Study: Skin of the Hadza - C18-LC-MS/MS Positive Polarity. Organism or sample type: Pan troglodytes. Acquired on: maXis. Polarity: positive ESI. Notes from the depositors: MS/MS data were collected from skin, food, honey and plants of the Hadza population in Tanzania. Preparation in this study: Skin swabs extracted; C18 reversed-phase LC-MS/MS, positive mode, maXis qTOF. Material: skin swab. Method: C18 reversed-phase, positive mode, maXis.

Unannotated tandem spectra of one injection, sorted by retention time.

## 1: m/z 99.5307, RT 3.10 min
mz: 77.016 80.938 87.004 88.024 90.010 96.011 97.028
Relative intensity: 56.3 24.6 54.0 92.9 53.2 42.8 100.0

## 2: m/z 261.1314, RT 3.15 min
mz: 143.995 162.009 165.169 174.874 197.009 203.028 204.026 220.022 243.177 261.132
Relative intensity: 35.8 32.1 39.0 26.7 31.0 48.1 34.8 31.0 30.5 100.0

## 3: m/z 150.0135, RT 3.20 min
mz: 107.000 116.969 128.017 132.005 133.078 133.879 139.982 140.950 146.030 150.012
Relative intensity: 53.7 44.4 52.8 100.0 32.4 24.1 45.4 46.3 33.3 75.9

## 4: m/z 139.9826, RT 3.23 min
mz: 98.951 100.039 112.046 114.969 116.967 117.027 117.969 118.044 121.971 139.981
Relative intensity: 22.2 11.4 22.8 17.3 13.0 16.9 13.7 20.8 11.4 100.0

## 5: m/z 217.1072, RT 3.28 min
mz: 115.941 125.985 135.095 136.100 141.047 155.033 155.104 171.013 176.939 217.107
Relative intensity: 14.3 15.7 17.7 14.0 14.0 12.9 13.7 19.3 14.0 100.0

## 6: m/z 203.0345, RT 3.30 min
mz: 116.003 143.997 154.978 157.997 162.008 180.015 185.030 193.044 193.088 199.026
Relative intensity: 26.6 33.1 31.4 39.6 100.0 30.2 39.6 27.2 36.1 38.5

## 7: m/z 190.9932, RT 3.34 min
mz: 84.954 87.041 103.042 121.973 126.955 128.945 131.090 149.967 167.977 168.975
Relative intensity: 29.0 25.9 39.9 23.8 32.1 28.5 27.5 59.6 100.0 23.8

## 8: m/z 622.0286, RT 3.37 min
mz: 208.961 330.025 357.422 364.903 433.920 441.983 539.982 559.020 571.831 622.025
Relative intensity: 16.5 15.6 15.3 18.0 18.7 16.5 16.8 15.6 15.9 100.0

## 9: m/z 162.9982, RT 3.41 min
mz: 111.036 121.970 135.009 138.986 139.983 140.028 140.987 145.106 149.068 150.987
Relative intensity: 35.9 56.3 32.9 47.3 100.0 32.9 33.5 32.9 44.3 43.1

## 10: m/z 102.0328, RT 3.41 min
mz: 79.015 84.959 88.022 88.119 89.024 91.026 93.965 97.027 99.955 100.021
Relative intensity: 53.0 19.3 100.0 9.2 17.0 24.5 20.8 44.9 6.9 17.3

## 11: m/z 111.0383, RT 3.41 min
mz: 79.017 87.002 88.022 88.878 90.004 96.905 97.029 99.013 105.013
Relative intensity: 27.1 82.8 66.2 15.9 37.7 5.3 48.3 100.0 41.7

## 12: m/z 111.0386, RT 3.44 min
mz: 77.994 87.004 88.024 88.068 97.029 98.938 99.012 101.083 107.017
Relative intensity: 47.1 55.4 52.1 7.4 40.5 14.1 100.0 27.3 36.4

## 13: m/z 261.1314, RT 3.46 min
mz: 143.994 144.019 145.097 159.122 162.011 186.114 198.973 203.035 252.153 261.130
Relative intensity: 55.5 21.2 18.2 33.9 19.5 37.7 17.4 20.3 28.0 100.0

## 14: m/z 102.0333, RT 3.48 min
mz: 77.014 79.015 87.966 88.022 88.104 91.030 97.027 97.099 98.030 100.032
Relative intensity: 18.2 100.0 14.5 96.1 13.1 20.1 38.5 6.7 20.9 27.9

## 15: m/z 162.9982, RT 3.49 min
mz: 84.958 107.955 120.976 121.970 139.982 140.059 140.992 143.996 149.034 149.976
Relative intensity: 27.0 29.3 25.9 28.1 100.0 36.8 32.8 32.2 28.7 26.4

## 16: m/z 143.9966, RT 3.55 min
mz: 84.956 104.011 113.033 121.965 122.017 125.987 129.036 143.998
Relative intensity: 51.6 30.7 36.6 39.9 34.0 20.3 5.9 100.0

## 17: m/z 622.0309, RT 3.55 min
mz: 129.099 164.960 357.317 408.422 415.975 456.989 478.279 540.002 569.036 622.032
Relative intensity: 35.0 33.1 43.3 41.4 35.0 33.8 34.4 50.3 36.3 100.0

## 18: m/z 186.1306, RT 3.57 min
mz: 86.069 101.059 113.964 142.959 144.000 163.116 167.086 174.000 181.122 186.131
Relative intensity: 31.4 25.7 24.1 28.6 24.9 100.0 27.8 28.2 51.4 63.3

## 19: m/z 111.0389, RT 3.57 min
mz: 87.001 87.053 87.077 88.024 95.115 97.028 99.013 100.013
Relative intensity: 55.8 27.1 12.3 32.0 4.1 100.0 43.4 36.1

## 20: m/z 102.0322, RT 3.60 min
mz: 79.017 81.996 84.956 88.022 88.065 90.016 91.009 92.048 97.027 100.032
Relative intensity: 73.5 17.5 11.7 100.0 3.7 10.6 19.4 9.6 39.0 40.3

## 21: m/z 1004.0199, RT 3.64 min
mz: 334.003 568.902 740.773 808.481 845.482 853.908 859.821 869.016 943.993 959.431
Relative intensity: 21.0 17.6 17.6 19.0 20.0 22.0 23.4 20.7 100.0 18.0

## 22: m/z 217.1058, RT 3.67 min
mz: 112.044 126.973 126.993 130.944 158.057 164.911 176.104 194.988 200.180 217.105
Relative intensity: 34.0 35.6 27.8 27.2 33.0 25.1 25.1 27.2 40.8 100.0

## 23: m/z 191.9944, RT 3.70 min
mz: 100.955 105.981 108.083 121.973 139.981 152.005 166.029 167.977 168.974 169.975
Relative intensity: 23.3 17.3 17.6 22.8 28.5 21.3 15.3 100.0 28.0 16.4

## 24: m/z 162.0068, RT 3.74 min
mz: 104.067 118.966 133.974 137.060 138.057 139.982 143.998 151.062 160.070 162.006
Relative intensity: 25.2 27.2 20.8 45.0 19.3 100.0 25.2 18.3 24.3 27.2

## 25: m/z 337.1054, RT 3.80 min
mz: 90.059 107.062 112.039 172.140 176.968 213.001 277.108 283.345 319.287 337.103
Relative intensity: 23.1 26.9 24.4 40.0 31.2 25.6 33.7 36.3 27.5 100.0

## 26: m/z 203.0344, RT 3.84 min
mz: 98.989 118.070 127.011 148.016 162.009 178.999 181.011 186.957 200.095 203.037
Relative intensity: 51.4 69.7 52.3 51.4 100.0 66.1 51.4 56.0 61.5 57.8

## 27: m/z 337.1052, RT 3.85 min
mz: 217.878 218.891 232.892 238.945 264.206 279.031 296.044 313.209 318.027 337.104
Relative intensity: 32.1 36.4 30.9 35.8 51.5 38.8 40.0 33.3 36.4 100.0

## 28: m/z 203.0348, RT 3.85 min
mz: 84.965 101.057 116.007 130.088 139.982 141.988 143.995 158.966 162.005 180.990
Relative intensity: 70.9 100.0 51.8 67.3 61.8 57.3 72.7 74.6 89.1 54.5

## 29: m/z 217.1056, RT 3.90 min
mz: 74.955 105.033 149.941 186.928 191.016 194.991 198.118 198.186 212.955 217.107
Relative intensity: 22.0 17.3 25.6 22.4 16.9 15.7 15.4 15.0 18.1 100.0

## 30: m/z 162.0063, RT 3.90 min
mz: 93.008 113.035 116.967 121.975 125.984 137.054 138.991 149.063 151.068 162.006
Relative intensity: 92.4 95.5 90.9 86.4 87.9 86.4 80.3 89.4 100.0 100.0

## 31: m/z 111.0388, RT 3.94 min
mz: 88.024 90.007 96.009 97.007 97.030 98.005 99.014 99.919 108.017
Relative intensity: 62.0 30.3 42.3 11.3 100.0 14.8 56.3 22.5 45.8

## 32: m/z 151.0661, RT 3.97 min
mz: 97.989 100.994 109.015 109.032 120.049 124.084 127.007 136.072 141.146 151.067
Relative intensity: 58.6 67.2 82.9 87.1 100.0 71.4 37.1 78.6 54.3 75.7

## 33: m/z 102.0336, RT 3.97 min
mz: 79.016 82.024 84.969 87.957 88.023 90.016 97.027 100.035
Relative intensity: 73.5 13.8 6.8 11.4 100.0 11.2 33.3 30.8

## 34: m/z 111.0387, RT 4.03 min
mz: 83.019 87.003 88.022 96.010 97.011 97.027 99.013 100.031 106.032 109.030
Relative intensity: 37.2 64.4 83.0 91.5 52.0 61.2 100.0 45.7 45.0 48.1

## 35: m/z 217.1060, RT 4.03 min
mz: 105.039 126.962 139.012 141.035 148.976 151.046 157.019 163.106 187.930 217.107
Relative intensity: 36.6 48.5 43.3 38.8 53.7 35.8 36.6 37.3 41.8 100.0

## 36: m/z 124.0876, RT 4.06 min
mz: 83.059 90.977 96.080 100.031 102.031 105.938 111.036 114.027 115.046 124.089
Relative intensity: 26.6 20.1 34.9 27.2 24.9 30.2 40.2 10.1 41.4 100.0

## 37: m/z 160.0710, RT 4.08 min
mz: 92.056 96.961 97.065 101.947 113.968 114.091 124.965 137.997 139.982 141.963
Relative intensity: 35.8 26.9 31.3 40.3 45.5 37.3 33.6 31.3 34.3 100.0

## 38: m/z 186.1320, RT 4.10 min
mz: 84.964 127.095 145.107 146.106 153.980 163.116 164.121 174.064 181.128 186.133
Relative intensity: 6.0 18.9 26.4 5.7 5.7 100.0 8.7 5.7 31.6 21.6

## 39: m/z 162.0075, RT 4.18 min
mz: 80.942 93.888 105.033 114.946 121.976 139.981 143.996 149.069 151.068 162.008
Relative intensity: 43.2 39.6 40.3 38.1 41.7 67.6 84.2 49.6 41.0 100.0

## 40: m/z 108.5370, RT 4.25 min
mz: 96.010 97.029 106.034
Relative intensity: 56.9 100.0 42.3

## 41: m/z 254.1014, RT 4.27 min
mz: 153.975 172.097 195.083 203.186 210.096 212.020 213.025 229.992 239.155 254.099
Relative intensity: 28.8 93.5 28.2 34.7 37.1 45.9 28.8 47.1 30.6 100.0

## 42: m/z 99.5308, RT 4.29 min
mz: 88.022 95.026 96.011 97.030
Relative intensity: 100.0 38.6 33.9 52.1

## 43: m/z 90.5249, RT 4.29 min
mz: 77.016 79.016 79.114 87.006 88.023
Relative intensity: 44.6 58.4 6.9 30.8 100.0

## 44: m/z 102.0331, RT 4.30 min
mz: 78.882 79.016 88.022 89.030 91.019 92.051 97.027 98.023 100.033 100.112
Relative intensity: 13.7 100.0 44.0 22.6 21.8 6.4 93.6 10.7 25.6 4.3

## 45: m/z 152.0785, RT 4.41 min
mz: 109.046 117.048 120.059 123.056 129.061 130.036 133.057 136.044 138.062 142.990
Relative intensity: 48.7 46.7 35.3 38.7 100.0 34.7 39.3 42.0 45.3 38.0

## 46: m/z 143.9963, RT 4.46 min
mz: 84.957 102.971 112.027 117.007 120.976 121.964 124.053 125.984 129.040 143.993
Relative intensity: 85.7 79.1 22.0 52.7 56.1 100.0 54.9 57.1 81.3 78.0

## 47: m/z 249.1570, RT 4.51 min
mz: 101.061 136.074 154.080 167.992 187.929 188.183 219.176 220.999 233.144 237.012
Relative intensity: 32.9 100.0 62.7 26.7 14.9 35.4 31.1 32.9 13.0 33.5

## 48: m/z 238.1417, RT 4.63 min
mz: 124.035 129.979 143.044 177.116 178.124 192.916 195.124 197.025 217.071 238.144
Relative intensity: 27.1 29.9 26.6 31.6 32.2 28.2 33.9 36.7 27.7 100.0

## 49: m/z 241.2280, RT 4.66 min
mz: 113.060 135.076 159.980 192.969 201.157 230.960 241.226
Relative intensity: 25.4 15.8 19.7 24.6 20.2 9.2 100.0

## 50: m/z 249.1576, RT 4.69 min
mz: 84.961 136.072 154.083 165.011 180.973 184.945 203.000 209.038 223.025 224.930
Relative intensity: 21.7 100.0 17.9 14.1 17.6 18.5 14.4 15.0 17.2 15.0

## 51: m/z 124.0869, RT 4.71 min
mz: 82.022 91.027 93.023 100.032 104.004 113.039 124.088
Relative intensity: 14.2 19.7 3.2 22.3 2.0 29.2 100.0

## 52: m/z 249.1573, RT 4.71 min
mz: 77.005 100.995 125.084 136.074 143.082 179.011 185.103 192.884 230.870 231.126
Relative intensity: 33.2 33.2 24.7 100.0 24.7 23.6 24.7 30.3 21.4 24.2

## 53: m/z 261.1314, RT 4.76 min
mz: 143.997 150.989 192.997 203.057 221.043 222.002 229.130 243.000 247.965 261.131
Relative intensity: 25.7 30.0 23.5 24.4 26.5 22.6 28.7 28.7 25.7 100.0

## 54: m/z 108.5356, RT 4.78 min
mz: 86.000 87.005 97.027 106.033
Relative intensity: 75.8 100.0 89.4 92.4

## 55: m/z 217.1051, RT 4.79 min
mz: 105.035 117.992 136.071 140.999 144.096 156.049 160.990 195.952 197.017 217.104
Relative intensity: 40.0 32.3 32.3 35.5 37.4 40.6 43.9 34.8 38.7 100.0

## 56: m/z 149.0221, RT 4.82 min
mz: 88.949 96.944 121.026 132.002 136.048 149.022
Relative intensity: 23.0 21.8 24.7 53.5 29.9 100.0

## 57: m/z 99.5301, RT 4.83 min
mz: 79.016 82.061 82.963 97.026 98.014
Relative intensity: 100.0 36.4 9.1 96.4 100.0

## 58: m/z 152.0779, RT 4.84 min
mz: 98.981 100.024 108.038 110.065 120.058 129.060 141.067 143.072 150.073 152.080
Relative intensity: 51.7 47.5 47.5 45.1 60.6 58.2 50.8 51.7 100.0 72.1

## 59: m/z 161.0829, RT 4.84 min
mz: 98.008 112.140 115.094 117.043 129.051 132.104 138.987 140.023 141.959 143.995
Relative intensity: 56.5 42.6 100.0 50.4 55.7 47.8 55.7 44.3 48.7 43.5

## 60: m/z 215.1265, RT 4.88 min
mz: 105.053 106.062 114.090 133.966 149.938 158.062 167.050 173.093 185.064 194.075
Relative intensity: 100.0 50.5 79.0 44.8 54.3 47.6 70.5 41.9 48.6 43.8

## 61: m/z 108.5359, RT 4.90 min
mz: 87.006 90.112 91.058 99.025 106.033
Relative intensity: 84.4 32.8 23.4 64.1 100.0

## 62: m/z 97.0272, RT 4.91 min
mz: 76.726
Relative intensity: 100.0

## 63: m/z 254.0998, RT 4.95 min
mz: 87.041 172.098 180.004 186.116 192.138 192.944 194.078 195.000 214.113 240.153
Relative intensity: 34.1 100.0 25.8 26.2 26.2 21.8 26.2 45.0 23.1 21.0

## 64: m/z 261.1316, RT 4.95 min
mz: 107.060 125.035 126.042 136.921 169.042 172.067 175.116 221.047 222.011 261.129
Relative intensity: 17.6 16.9 17.6 20.0 18.6 18.6 18.3 18.0 22.4 100.0

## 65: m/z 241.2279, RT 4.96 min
mz: 89.058 99.116 158.950 177.983 180.033 205.187 216.050 217.956 238.121 241.226
Relative intensity: 35.7 41.4 40.7 31.4 34.3 32.9 42.1 39.3 44.3 100.0

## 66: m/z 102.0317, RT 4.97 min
mz: 79.017 79.062 87.878 88.022 90.018 97.027
Relative intensity: 33.5 4.3 8.5 100.0 8.3 30.9

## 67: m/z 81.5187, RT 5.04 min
mz: 78.961 79.014 79.286
Relative intensity: 8.9 100.0 41.1

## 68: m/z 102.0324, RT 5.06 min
mz: 75.007 79.017 82.022 83.975 84.958 87.990 88.022 91.018 97.026 100.034
Relative intensity: 9.3 45.6 10.3 14.2 8.7 8.7 100.0 10.1 41.7 46.4

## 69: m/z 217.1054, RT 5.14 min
mz: 114.088 125.987 158.042 160.990 166.052 175.959 179.005 181.110 194.949 217.105
Relative intensity: 33.3 54.7 41.3 47.3 35.3 27.3 26.0 38.7 41.3 100.0

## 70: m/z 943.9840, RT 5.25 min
mz: 172.106 339.219 339.244 440.129 484.751 573.796 695.673 707.807 782.884 791.569
Relative intensity: 76.9 100.0 76.9 96.2 76.9 92.3 78.8 86.5 94.3 96.2

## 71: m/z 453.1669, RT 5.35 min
mz: 167.989 172.090 257.066 285.289 297.242 304.824 389.053 441.080 451.197 453.167
Relative intensity: 16.9 18.0 18.0 18.8 21.1 20.7 23.3 28.2 17.3 100.0

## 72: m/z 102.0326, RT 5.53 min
mz: 79.016 84.954 88.023 88.096 95.869 97.028 97.999 100.033
Relative intensity: 79.9 7.8 100.0 3.1 7.3 21.6 6.3 10.6

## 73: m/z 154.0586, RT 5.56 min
mz: 96.040 111.094 131.974 136.092
Relative intensity: 62.0 18.5 100.0 47.8

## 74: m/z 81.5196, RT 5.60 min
mz: 77.598 79.014
Relative intensity: 9.1 100.0

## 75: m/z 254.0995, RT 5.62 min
mz: 172.094 172.952 173.096 189.160 197.117 219.176 237.103 239.202 243.908 252.149
Relative intensity: 100.0 66.3 50.5 51.6 53.7 45.3 50.5 91.6 42.1 55.8

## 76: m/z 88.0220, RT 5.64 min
mz: 87.004
Relative intensity: 100.0

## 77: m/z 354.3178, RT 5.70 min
mz: 105.070 107.089 190.034 266.290 272.113 288.948 295.179 313.170 331.302 343.138
Relative intensity: 100.0 61.7 45.8 51.4 53.3 44.8 44.8 59.8 71.0 58.9

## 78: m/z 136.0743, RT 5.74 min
mz: 86.973 94.060 95.058 110.934 114.089 124.056 136.074
Relative intensity: 15.8 19.4 18.2 2.0 19.8 11.3 100.0

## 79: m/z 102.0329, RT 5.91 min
mz: 79.016 88.023 89.019 91.125 97.028 97.074 97.106 100.034
Relative intensity: 51.1 100.0 6.3 3.7 23.7 3.8 3.2 15.9

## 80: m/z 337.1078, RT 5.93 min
mz: 79.057 89.057 97.098 171.138 195.225 212.060 217.867 321.227 324.095 337.106
Relative intensity: 41.0 46.3 36.6 41.0 44.8 49.2 38.1 43.3 36.6 100.0

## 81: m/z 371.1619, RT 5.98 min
mz: 141.086 200.146 268.097 280.263 282.241 293.180 328.199 340.336 353.317 371.167
Relative intensity: 40.5 38.8 52.9 58.7 60.4 39.7 47.9 50.4 41.3 100.0

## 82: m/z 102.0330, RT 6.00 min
mz: 79.016 84.960 88.023 88.091 91.028 97.007 97.025 97.086
Relative intensity: 58.5 20.5 100.0 14.2 30.7 39.2 58.0 4.5

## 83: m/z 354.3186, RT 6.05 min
mz: 113.077 145.103 293.129 296.283 297.057 316.054 331.303 333.299 352.694 354.320
Relative intensity: 54.9 50.0 53.9 60.8 52.9 47.1 70.6 100.0 48.0 49.0

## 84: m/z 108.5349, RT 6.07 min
mz: 95.008 98.516
Relative intensity: 45.0 100.0

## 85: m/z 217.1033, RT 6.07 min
mz: 145.072 151.975 156.994 158.077 177.995 189.992 193.104 196.010 200.079 217.105
Relative intensity: 28.8 44.1 28.8 9.9 9.0 43.2 54.1 42.3 45.9 100.0

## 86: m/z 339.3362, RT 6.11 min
mz: 97.103 137.131 156.176 171.135 221.976 252.899 294.186 337.081 337.109 339.336
Relative intensity: 30.0 20.9 28.2 25.9 26.8 26.4 21.4 20.0 32.3 100.0

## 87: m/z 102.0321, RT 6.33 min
mz: 79.006 79.018 79.082 88.021 91.022 97.027
Relative intensity: 15.3 61.0 36.5 100.0 4.2 61.0

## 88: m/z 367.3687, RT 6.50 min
mz: 87.044 95.086 129.056 223.233 239.129 276.278 305.943 328.143 342.692 367.371
Relative intensity: 38.2 26.4 27.4 24.5 44.3 26.0 32.5 28.8 32.5 100.0

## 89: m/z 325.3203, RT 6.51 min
mz: 184.206 189.042 203.125 245.052 284.285 301.052 307.224 308.287 321.146 325.324
Relative intensity: 23.1 20.8 27.3 26.9 20.4 21.3 32.4 22.7 27.8 100.0

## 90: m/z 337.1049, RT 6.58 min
mz: 107.969 151.097 182.121 195.122 221.230 272.885 276.226 293.246 319.287 337.108
Relative intensity: 31.6 32.0 28.0 22.7 23.1 24.4 22.2 26.2 21.8 100.0

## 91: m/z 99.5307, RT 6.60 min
mz: 95.879 97.007 97.025
Relative intensity: 8.6 100.0 86.2

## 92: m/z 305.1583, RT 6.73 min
mz: 99.115 107.070 171.006 199.175 215.024 220.068 238.075 249.130 282.170 294.273
Relative intensity: 98.2 80.7 93.0 85.9 87.7 98.2 100.0 63.2 57.9 78.9

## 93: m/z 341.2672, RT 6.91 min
mz: 147.120 196.981 259.108 265.164 277.250 292.684 339.059 339.271 339.337 341.267
Relative intensity: 20.1 27.5 22.3 22.7 23.6 21.8 19.2 23.1 32.3 100.0

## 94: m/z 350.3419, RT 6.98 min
mz: 80.947 164.924 177.024 224.203 237.264 304.252 310.751 321.321 330.066 350.341
Relative intensity: 18.3 17.2 20.1 18.7 21.6 18.7 22.0 36.3 20.1 100.0

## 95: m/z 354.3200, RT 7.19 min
mz: 77.005 99.061 117.076 155.089 227.268 283.847 331.304 331.679 332.309 354.318
Relative intensity: 27.1 20.3 20.3 21.7 20.6 22.4 80.8 21.4 45.9 100.0

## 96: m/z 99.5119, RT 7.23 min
mz: 81.015 89.021
Relative intensity: 100.0 87.1

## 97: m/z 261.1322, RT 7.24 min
mz: 113.058 123.120 162.019 183.093 188.183 203.086 227.184 243.164 253.070 261.133
Relative intensity: 21.2 28.6 35.9 26.7 20.7 19.4 17.5 21.2 21.7 100.0

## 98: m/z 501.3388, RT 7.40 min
mz: 181.038 183.138 226.950 248.065 267.212 327.200 336.796 357.253 392.760 454.044
Relative intensity: 100.0 73.5 70.6 57.4 70.6 60.3 55.9 60.3 100.0 67.7

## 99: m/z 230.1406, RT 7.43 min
mz: 167.086 190.980 230.138
Relative intensity: 51.7 31.9 100.0

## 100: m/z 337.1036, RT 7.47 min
mz: 83.023 126.125 140.141 154.162 168.192 169.132 220.951 224.074 310.192 337.105
Relative intensity: 48.7 43.6 47.0 100.0 53.9 72.7 50.4 39.3 42.7 78.6

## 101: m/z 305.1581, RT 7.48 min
mz: 149.135 154.127 219.186 232.888 244.156 257.082 261.214 265.120 303.118 305.159
Relative intensity: 33.8 33.8 41.4 33.8 33.8 51.1 43.6 49.6 30.1 100.0

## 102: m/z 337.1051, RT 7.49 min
mz: 83.084 143.118 169.192 224.238 225.198 241.224 270.014 295.322 335.298 337.101
Relative intensity: 29.7 30.8 32.0 33.1 29.7 47.1 38.4 35.5 29.7 100.0

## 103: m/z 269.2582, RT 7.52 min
mz: 85.101 94.038 98.987 158.082 186.118 191.049 225.180 225.998 227.106 269.260
Relative intensity: 64.1 58.4 69.7 30.3 62.9 65.2 32.6 49.5 48.3 100.0

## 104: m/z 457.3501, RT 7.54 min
mz: 121.068 167.035 212.108 241.104 320.819 338.347 386.911 413.318 455.337 457.352
Relative intensity: 13.2 13.0 11.9 13.8 11.7 11.7 11.5 11.9 12.8 100.0

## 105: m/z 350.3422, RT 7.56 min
mz: 93.069 182.196 187.987 193.193 203.176 222.860 256.054 257.252 305.241 350.340
Relative intensity: 25.9 27.4 22.8 20.1 20.5 21.6 20.8 19.7 18.9 100.0

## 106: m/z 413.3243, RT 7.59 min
mz: 107.967 124.048 339.343 364.335 371.190 377.333 396.418 410.414 411.379 413.327
Relative intensity: 12.3 11.1 12.7 11.3 14.7 11.7 11.3 11.3 23.6 100.0

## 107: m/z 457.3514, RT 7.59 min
mz: 155.052 189.030 291.081 367.365 415.254 417.148 441.325 455.275 455.337 457.350
Relative intensity: 21.1 25.1 30.2 23.1 27.6 21.6 25.1 23.6 28.6 100.0

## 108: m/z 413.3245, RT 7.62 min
mz: 121.106 149.134 158.961 329.244 334.317 339.118 348.957 393.365 411.364 413.326
Relative intensity: 89.3 35.7 37.1 44.3 38.6 37.1 37.9 40.7 54.3 100.0

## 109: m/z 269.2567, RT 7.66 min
mz: 111.118 167.148 172.099 186.115 187.110 212.092 214.138 227.220 240.201 269.256
Relative intensity: 32.5 48.8 81.3 38.2 49.6 37.4 35.0 31.7 33.3 100.0

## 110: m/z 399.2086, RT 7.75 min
mz: 95.031 156.135 212.096 255.888 311.167 321.320 327.195 340.175 352.361 399.210
Relative intensity: 12.2 13.5 14.0 15.0 13.3 14.0 13.5 12.6 13.1 100.0

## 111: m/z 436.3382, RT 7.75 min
mz: 89.058 156.140 242.002 316.916 360.323 376.338 406.331 407.328 408.336 436.337
Relative intensity: 66.7 61.8 52.9 60.8 73.5 51.0 48.0 54.9 59.8 100.0

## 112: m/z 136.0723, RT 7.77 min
mz: 95.076 109.074 118.974 136.075
Relative intensity: 18.3 11.9 16.2 100.0

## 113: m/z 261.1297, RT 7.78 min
mz: 123.934 127.075 136.073 186.108 192.871 200.126 202.125 242.079 258.975 261.128
Relative intensity: 31.3 51.3 35.6 41.7 29.6 41.7 36.5 39.1 21.7 100.0

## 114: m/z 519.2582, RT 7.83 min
mz: 143.141 172.095 174.002 320.256 417.304 488.364 505.243 516.360 517.114 519.258
Relative intensity: 9.2 8.3 8.4 11.6 7.6 7.8 7.4 8.1 8.3 100.0

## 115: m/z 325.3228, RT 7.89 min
mz: 95.017 212.080 223.086 237.145 239.253 242.849 252.132 262.893 309.156 325.321
Relative intensity: 38.0 52.8 47.9 52.1 41.6 38.0 35.9 81.0 36.6 100.0

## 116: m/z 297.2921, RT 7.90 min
mz: 81.066 167.143 206.064 239.237 255.242 255.302 257.249 258.263 275.262 297.290
Relative intensity: 18.0 19.0 22.9 22.3 16.2 15.9 100.0 14.7 37.6 40.7

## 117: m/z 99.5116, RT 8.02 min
mz: 88.003 89.002 97.012
Relative intensity: 20.5 38.6 100.0

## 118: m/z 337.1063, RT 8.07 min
mz: 114.091 123.121 151.095 191.122 200.866 211.175 275.140 294.315 321.310 337.107
Relative intensity: 43.1 43.8 44.5 44.5 39.7 34.9 36.3 77.4 54.1 100.0
